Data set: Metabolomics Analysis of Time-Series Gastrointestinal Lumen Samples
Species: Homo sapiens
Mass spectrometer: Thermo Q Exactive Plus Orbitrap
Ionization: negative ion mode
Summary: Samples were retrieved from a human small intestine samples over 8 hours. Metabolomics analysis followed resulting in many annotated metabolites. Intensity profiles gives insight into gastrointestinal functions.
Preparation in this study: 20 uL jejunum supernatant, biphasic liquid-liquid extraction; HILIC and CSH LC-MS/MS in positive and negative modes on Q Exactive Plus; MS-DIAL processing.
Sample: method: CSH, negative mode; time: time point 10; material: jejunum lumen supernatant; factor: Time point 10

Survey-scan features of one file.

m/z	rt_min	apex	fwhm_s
212.0890	2.95	6.5e5	28
215.0032	2.95	3.7e5	9
135.0342	2.95	2.4e5	10
212.0193	2.95	1.2e6	4
233.9229	2.95	2.1e5	9
409.2430	2.95	1.5e5	5
137.0259	2.96	3.4e5	9
116.9708	2.96	1.6e5	8
439.2818	2.96	1.5e5	6
234.9196	2.97	2.7e5	10
286.9108	2.98	4.9e5	8
479.3182	2.98	4.5e5	3
284.9894	2.98	1.2e5	4
288.9076	2.99	2.7e5	7
310.9009	2.99	1.9e5	9
287.9103	2.99	1.2e5	3
381.3362	2.99	1.1e5	4
173.9559	3.00	3.8e5	10
353.2217	3.00	1.5e5	2
447.2169	3.00	1.1e5	2
208.9334	3.01	1.0e6	9
210.9303	3.01	5.1e5	9
760.5172	3.01	3.4e5	2
262.0198	3.01	1.7e5	9
441.3202	3.01	1.7e5	2
212.1034	3.01	1.4e5	4
363.2501	3.01	2.9e5	13
469.2278	3.01	2.6e5	3
364.2538	3.01	1.2e5	2
242.1749	3.02	1.0e6	2
157.1218	3.02	7.2e5	4
391.2489	3.02	4.8e5	3
393.2456	3.02	4.2e5	3
439.2822	3.02	2.0e5	2
171.1375	3.02	1.9e5	4
213.1330	3.02	1.5e5	16
474.8517	3.03	1.2e5	2
639.5551	3.04	6.5e5	2
449.3104	3.04	6.1e5	4
393.2827	3.04	3.0e5	4
298.1288	3.04	2.1e5	2
223.0189	3.04	1.7e5	6
754.5008	3.04	1.6e5	4
293.1745	3.04	8.4e5	3
126.9996	3.04	7.4e5	18
461.2477	3.04	7.2e5	2
139.0054	3.04	5.6e5	6
491.3577	3.04	5.6e5	3
378.2746	3.04	5.0e5	3
695.5622	3.04	4.8e5	3
464.3286	3.04	4.8e5	3
355.3207	3.04	4.4e5	3
344.1343	3.04	2.6e5	3
212.0958	3.04	2.1e5	11
386.2896	3.05	9.2e5	3
358.1500	3.05	5.5e5	3
314.9264	3.05	4.0e5	5
625.5386	3.05	3.9e5	3
418.9112	3.05	2.4e5	4
369.2995	3.05	2.1e5	2
336.9627	3.05	1.4e5	3
496.8891	3.05	1.1e5	3
212.0923	3.06	3.8e5	18
184.0420	3.06	3.1e5	20
299.0047	3.06	2.1e5	3
304.2114	3.06	1.2e5	4
405.2769	3.08	5.8e5	2
414.8856	3.08	1.8e5	2
156.9958	3.08	1.3e5	7
469.2639	3.09	4.7e5	7
443.3000	3.09	4.1e5	2
335.0761	3.09	2.3e5	6
116.9708	3.09	1.6e5	2
118.0281	3.09	1.2e5	6
441.2786	3.09	1.1e5	2
215.0032	3.10	3.3e5	6
155.9453	3.10	2.2e5	7
310.9009	3.10	2.2e5	6
198.0580	3.10	1.9e5	18
212.1270	3.11	9.0e5	4
945.4844	3.11	4.7e5	3
292.8903	3.11	2.8e5	6
495.3130	3.11	2.0e5	1
156.9419	3.11	2.0e5	7
212.0991	3.11	1.7e5	10
213.0185	3.11	1.2e5	4
373.3128	3.11	1.2e5	7
253.2162	3.11	1.1e5	4
208.9334	3.12	1.1e6	5
212.1336	3.12	7.6e5	2
137.0258	3.12	3.8e5	5
445.2197	3.12	3.7e5	5
210.0583	3.12	2.1e5	7
409.2429	3.12	2.0e5	6
227.2005	3.12	1.3e5	10
470.2660	3.12	1.2e5	5
142.9772	3.12	1.1e5	5
232.9233	3.12	1.2e6	7
465.2969	3.12	5.7e5	3
489.3414	3.12	3.7e5	3
288.9076	3.12	2.9e5	5
212.0958	3.12	2.0e5	4
233.9229	3.13	2.2e5	6
209.9332	3.13	1.2e5	4
399.3462	3.13	1.1e5	3
758.5013	3.14	7.2e5	3
210.9302	3.14	5.8e5	6
286.9107	3.14	5.3e5	5
383.3515	3.14	4.5e5	3
232.9781	3.14	3.1e5	6
176.9478	3.14	3.1e5	7
467.3123	3.14	1.7e5	2
417.2038	3.15	1.2e6	3
405.2764	3.15	5.3e5	2
212.9258	3.15	2.8e5	4
135.0342	3.15	1.9e5	5
292.9447	3.15	1.5e5	7
213.0222	3.15	1.3e5	3
300.9108	3.15	1.1e5	6
381.2271	3.15	8.1e5	3
493.3344	3.15	6.7e5	3
311.1674	3.15	3.0e5	11
333.2787	3.15	2.3e5	2
407.2732	3.15	1.7e5	2
159.9740	3.15	1.5e5	6
305.0218	3.15	1.3e5	1
157.0854	3.15	1.2e5	12
427.2327	3.16	5.2e5	2
708.5188	3.16	4.5e5	3
142.0186	3.16	3.0e5	20
212.0515	3.16	2.4e5	11
163.1113	3.16	2.0e5	18
483.3260	3.16	1.6e5	3
501.3225	3.17	1.1e6	2
491.3573	3.17	7.6e5	2
139.0053	3.17	7.2e5	3
449.3106	3.17	6.7e5	2
487.3066	3.17	4.9e5	2
171.1011	3.17	2.7e5	19
166.0313	3.17	2.6e5	8
143.1061	3.17	2.3e5	7
507.3751	3.17	1.9e5	1
344.1340	3.17	1.6e5	1
298.1288	3.17	1.6e5	2
265.1468	3.17	1.2e5	4
215.0085	3.17	1.2e5	18
293.1748	3.19	7.6e5	5
447.2687	3.19	1.0e6	4
349.2717	3.19	6.2e5	2
639.5547	3.20	2.3e5	3
321.2366	3.21	1.0e6	2
687.5762	3.21	1.1e6	3
421.2976	3.21	1.0e6	4
729.6237	3.21	8.9e5	3
304.2107	3.22	8.5e5	4
345.2803	3.22	4.6e5	3
383.2416	3.23	1.1e6	2
341.2218	3.23	7.5e5	4
433.2529	3.23	4.5e5	1
729.5480	3.23	2.5e5	2
199.1691	3.24	1.6e5	1
784.5171	3.25	6.7e5	2
370.2426	3.25	3.5e5	3
469.2637	3.25	3.0e5	3
314.9267	3.25	2.6e5	2
135.0342	3.25	2.4e5	6
292.8904	3.25	2.3e5	2
269.2477	3.25	1.9e5	5
508.3504	3.25	1.6e5	2
148.1115	3.25	1.5e5	3
465.2970	3.26	6.3e5	2
489.3413	3.26	3.6e5	2
288.9076	3.26	2.4e5	2
445.2196	3.26	2.3e5	2
223.0188	3.26	1.8e5	2
213.0198	3.26	1.5e5	7
447.2167	3.26	1.4e5	1
116.0237	3.26	1.1e5	2
286.9107	3.26	4.2e5	3
212.9259	3.26	2.8e5	4
137.0259	3.26	2.4e5	14
503.3396	3.26	2.2e5	2
233.9229	3.26	1.7e5	3
227.2005	3.26	1.4e5	9
832.5386	3.27	3.9e5	1
416.3085	3.27	2.8e5	9
394.2618	3.27	1.8e5	13
214.0800	3.28	8.6e5	4
473.2843	3.28	7.4e5	3
459.2687	3.28	3.1e5	2
756.6426	3.28	2.6e5	2
140.9997	3.29	1.0e6	29
409.2569	3.29	8.3e5	2
494.3290	3.29	7.8e5	3
345.2553	3.29	7.0e5	2
355.2840	3.29	7.0e5	2
734.5354	3.29	4.6e5	2
447.3132	3.29	4.3e5	2
713.5917	3.29	4.2e5	2
755.6396	3.29	3.1e5	3
723.5511	3.29	2.6e5	2
310.1789	3.29	2.6e5	2
684.5190	3.29	2.5e5	2
373.2914	3.29	2.2e5	2
281.2384	3.29	1.1e5	5
449.3104	3.30	4.1e5	4
735.5372	3.30	3.7e5	2
378.2733	3.30	3.5e5	7
429.3209	3.30	3.1e5	2
391.2609	3.30	1.7e5	5
710.5343	3.31	1.1e6	2
419.2920	3.31	7.6e5	3
712.5497	3.31	1.0e6	2
156.9957	3.31	1.9e5	4
832.5387	3.32	4.2e5	2
483.3260	3.32	2.3e5	6
445.3524	3.32	1.7e5	3
389.2893	3.32	1.4e5	9
441.2790	3.33	1.6e5	4
234.9196	3.34	3.0e5	27
232.9782	3.34	2.7e5	17
365.2660	3.34	1.6e5	4
409.2432	3.34	1.5e5	11
462.2558	3.35	2.6e5	2
738.4970	3.35	1.5e5	2
276.9420	3.35	1.1e5	2
208.9334	3.36	1.0e6	28
292.8903	3.36	2.4e5	15
216.0755	3.36	1.1e5	4
419.2920	3.37	1.1e6	2
142.9773	3.37	1.1e5	3
429.3204	3.38	5.2e5	2
297.2787	3.38	4.2e5	3
792.5378	3.38	2.3e5	2
211.2257	3.39	2.4e5	3
736.4906	3.40	1.2e6	5
335.2944	3.40	1.3e5	4
336.9086	3.40	1.2e5	6
445.3672	3.40	1.1e5	2
335.0760	3.41	1.9e5	16
286.9108	3.42	6.2e5	15
310.9010	3.42	2.1e5	19
280.2351	3.42	1.2e5	12
414.8858	3.43	1.4e5	9
374.8932	3.43	1.1e5	4
383.3518	3.43	3.8e5	5
254.9599	3.43	2.1e5	16
116.9708	3.43	1.6e5	11
710.5346	3.44	9.9e5	3
445.2200	3.44	3.4e5	20
218.0051	3.44	1.2e5	4
268.9002	3.44	1.2e5	4
291.0065	3.44	1.1e5	6
212.1276	3.45	1.2e6	3
447.2168	3.45	1.8e5	8
736.5180	3.45	6.2e5	3
212.0515	3.45	2.5e5	14
233.9229	3.45	2.1e5	11
358.9447	3.45	1.1e5	4
297.9964	3.46	1.5e5	7
418.9113	3.46	1.2e5	2
382.9139	3.46	1.1e5	4
212.0202	3.47	9.0e5	2
311.2944	3.47	2.0e5	3
332.2693	3.47	1.7e5	15
445.3520	3.47	1.7e5	3
686.4740	3.47	1.5e5	1
175.9516	3.47	1.2e5	4
742.5066	3.48	2.5e5	3
365.2660	3.48	1.7e5	4
287.9103	3.48	1.1e5	11
379.2815	3.48	3.4e5	3
395.2617	3.48	2.0e5	3
393.2661	3.48	1.6e5	2
246.9799	3.48	1.3e5	13
381.3359	3.49	5.6e5	3
137.0259	3.49	2.4e5	4
492.3601	3.49	2.1e5	3
212.0993	3.49	1.9e5	15
396.9292	3.51	1.6e5	15
373.0089	3.51	1.2e5	4
370.8672	3.51	1.1e5	5
686.5344	3.53	4.0e5	2
118.0282	3.53	1.3e5	20
305.0219	3.53	1.2e5	3
212.0389	3.53	1.1e5	2
215.0033	3.53	3.3e5	28
137.0258	3.53	1.9e5	5
292.9448	3.53	1.2e5	5
212.1024	3.54	1.4e5	4
210.9302	3.55	5.1e5	27
694.4647	3.55	3.7e5	3
148.1115	3.55	1.5e5	5
209.9332	3.55	1.4e5	3
446.2216	3.55	1.2e5	2
434.3368	3.55	1.1e5	3
431.3360	3.56	6.3e5	3
323.2941	3.56	3.6e5	3
156.9417	3.56	2.7e5	26
407.2919	3.56	2.0e5	2
212.0468	3.56	1.4e5	3
768.5215	3.57	3.2e5	3
262.0199	3.57	2.0e5	26
159.9740	3.57	1.7e5	16
139.0054	3.57	6.0e5	9
397.3306	3.57	3.4e5	2
482.3313	3.57	2.9e5	8
794.5526	3.57	2.3e5	3
311.1676	3.57	2.2e5	15
795.5562	3.57	2.0e5	1
393.2827	3.57	1.8e5	5
409.2893	3.57	1.7e5	3
115.9190	3.57	1.2e5	3
298.1289	3.57	1.2e5	5
114.9346	3.57	1.1e5	3
449.3105	3.58	5.0e5	3
844.5353	3.58	2.4e5	2
190.6330	3.58	1.9e5	2
629.4766	3.58	1.9e5	4
508.3473	3.58	1.9e5	4
555.4397	3.58	1.9e5	2
648.3685	3.58	1.8e5	3
236.9703	3.58	1.3e5	2
190.6382	3.58	1.2e5	2
437.3619	3.59	1.2e5	2
465.3237	3.59	1.1e5	2
140.9996	3.59	8.0e5	2
212.0958	3.59	2.6e5	5
171.1375	3.59	2.2e5	3
288.9076	3.60	3.3e5	10
332.2693	3.60	1.7e5	3
268.9003	3.61	1.4e5	3
411.3830	3.62	1.8e5	2
116.9269	3.62	1.6e5	5
157.0854	3.62	1.2e5	3
820.5092	3.63	6.3e5	5
492.3613	3.63	2.2e5	3
902.5121	3.63	2.0e5	3
137.0258	3.63	1.9e5	3
220.0189	3.63	1.9e5	7
741.5150	3.63	6.2e5	3
212.9266	3.63	3.2e5	2
184.6265	3.63	2.6e5	3
334.1055	3.63	1.1e5	8
184.8776	3.63	1.1e5	2
212.0549	3.64	4.2e5	32
557.4559	3.64	3.0e5	5
441.2793	3.64	1.5e5	6
213.1325	3.64	1.5e5	4
339.3255	3.65	4.5e5	3
297.1519	3.65	1.2e5	9
718.5078	3.65	1.2e5	2
325.1831	3.66	2.7e5	6
748.5274	3.66	2.4e5	2
178.1374	3.66	1.4e5	3
655.4194	3.66	1.3e5	2
750.5266	3.66	1.1e5	2
212.1334	3.66	9.7e5	3
794.5536	3.66	6.8e5	3
439.2818	3.66	3.9e5	9
812.5173	3.66	2.6e5	3
137.0259	3.66	2.6e5	3
583.3753	3.66	2.0e5	3
780.5372	3.66	1.5e5	2
609.3908	3.67	1.0e6	3
633.4354	3.67	6.4e5	3
607.4201	3.67	1.6e5	3
304.2101	3.68	1.8e5	3
126.9996	3.70	7.2e5	38
358.9448	3.70	1.3e5	4
314.9266	3.71	2.3e5	10
116.9708	3.71	1.6e5	4
213.1326	3.71	1.5e5	4
336.9086	3.71	1.2e5	3
276.9419	3.71	1.1e5	2
211.2255	3.72	2.9e5	10
441.2789	3.72	1.7e5	4
291.0065	3.72	1.2e5	3
336.9629	3.72	1.2e5	6
418.9117	3.72	1.2e5	3
373.0089	3.72	1.1e5	3
419.3180	3.73	3.1e5	28
372.3024	3.73	2.1e5	3
421.3076	3.73	2.0e5	2
305.0219	3.73	1.5e5	3
414.8859	3.73	1.3e5	4
440.2846	3.73	1.2e5	2
139.0054	3.74	5.8e5	4
769.4999	3.74	5.3e5	5
396.3467	3.74	4.2e5	3
394.2615	3.74	1.3e5	3
459.3254	3.75	2.5e5	6
118.0282	3.75	1.4e5	7
135.0342	3.76	2.7e5	27
165.0393	3.76	1.4e5	2
140.9997	3.76	8.2e5	82
197.0472	3.76	1.8e5	4
156.9957	3.76	1.6e5	6
137.0259	3.77	2.5e5	12
375.3069	3.77	2.4e5	2
